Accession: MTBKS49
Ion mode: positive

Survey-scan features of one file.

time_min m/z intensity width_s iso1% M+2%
3.28 467.078 2.2e2 3 - -
3.29 907.282 3.2e3 3 41 33
3.29 1043.164 9.4e2 4 43 72
3.29 963.205 5.0e2 3 43 67
3.30 414.150 5.1e3 3 - -
3.30 252.096 3.1e3 3 - -
3.30 415.167 2.0e3 4 - -
3.30 202.117 1.6e3 4 - -
3.30 416.163 1.3e3 4 20 -
3.30 253.110 1.2e3 4 - -
3.30 381.141 1.2e3 4 22 14
3.30 254.105 9.6e2 4 15 5
3.30 987.241 7.0e2 3 41 44
3.30 184.115 6.6e2 4 - -
3.30 494.123 5.0e2 4 24 20
3.30 252.576 3.9e2 3 23 -
3.30 185.123 3.4e2 4 - -
3.30 204.124 2.6e2 5 12 -
3.30 745.227 2.1e2 3 40 -
3.31 862.233 1.3e3 3 40 30
3.31 203.129 5.2e2 5 - -
3.31 623.181 4.2e2 3 - -
3.31 138.129 2.3e2 4 - -
3.32 207.057 1.1e3 4 - -
3.32 369.112 7.0e2 4 22 -
3.32 998.117 4.2e2 5 43 67
3.32 498.173 3.2e2 3 26 -
3.32 259.127 2.6e2 3 19 -
3.32 208.065 2.2e2 4 - -
3.33 130.065 6.9e2 6 18 -
3.35 504.992 6.0e2 5 25 55
3.42 249.088 2.5e2 3 - -
3.48 143.961 2.5e2 50 - -
3.48 193.051 3.0e2 3 - -
3.49 757.226 3.6e3 3 36 12
3.50 611.167 1.0e3 5 32 9
3.50 449.109 7.0e2 2 - -
3.50 813.148 2.0e2 3 - -
3.68 433.108 4.3e3 3 - -
3.68 1537.384 1.7e3 3 74 68
3.68 434.120 1.4e3 3 22 4
3.68 769.186 1.1e3 3 66 -
3.68 887.293 1.1e3 3 39 -
3.68 797.156 8.4e2 4 42 52
3.68 763.217 8.0e2 3 39 -
3.68 779.190 6.8e2 3 42 -
3.68 1229.267 4.5e2 4 63 58
3.68 1535.384 4.3e2 2 81 -
3.68 1481.465 2.5e2 3 71 -
3.68 1534.377 2.4e2 3 - -
3.68 795.153 2.3e2 5 47 -
3.68 579.175 2.2e2 3 - -
3.68 794.147 2.1e2 4 - -
3.69 287.058 2.8e2 3 20 -
3.69 843.161 2.8e2 4 42 54
3.70 742.231 7.6e3 4 43 12
3.70 595.166 6.8e3 4 46 14
3.70 651.095 3.4e2 5 31 -
3.70 530.063 3.3e2 5 - -
3.73 479.997 4.6e2 3 - -
3.73 481.995 2.3e2 3 - -
3.76 225.077 2.4e2 3 - -
3.77 207.065 6.4e2 3 - -
3.78 660.320 6.6e2 3 40 -
3.82 330.033 5.7e2 3 17 57
3.82 600.298 3.4e2 4 34 10
3.86 160.077 4.2e2 3 16 -
3.86 535.001 4.0e2 3 17 46
3.86 399.125 3.0e2 3 - -
3.86 237.071 2.2e2 3 - -
3.89 625.182 2.9e2 2 - -
3.92 611.157 8.8e3 3 - -
3.92 612.171 3.5e3 3 31 8
3.92 449.108 1.3e3 3 27 7
3.92 639.120 5.5e2 3 57 -
3.92 1277.253 3.9e2 2 59 64
3.92 713.094 3.4e2 3 30 56
3.92 664.080 2.0e2 3 50 -
3.92 505.032 2.0e2 3 33 54
3.97 660.320 7.3e2 3 39 11
4.03 581.154 1.1e3 3 30 7
4.03 627.157 4.9e3 3 35 10
4.03 303.045 2.3e3 2 - -
4.03 465.104 1.4e3 3 24 7
4.03 683.081 1.1e3 3 30 47
4.03 1309.245 6.6e2 3 57 64
4.03 304.053 5.5e2 3 - -
4.03 649.145 4.3e2 3 27 -
4.03 680.076 3.0e2 3 - -
4.03 681.080 2.9e2 4 34 -
4.03 985.131 2.8e2 3 47 48
4.03 383.032 2.5e2 3 - -
4.03 665.118 2.0e2 3 - -
4.04 381.034 5.3e2 3 - -
4.05 757.227 2.8e2 6 35 -
4.09 382.144 3.1e2 4 - -
4.10 172.097 3.2e2 3 - -
4.19 489.037 2.2e2 4 - -
4.20 596.175 7.4e3 5 38 8
4.20 433.109 3.3e3 3 - -
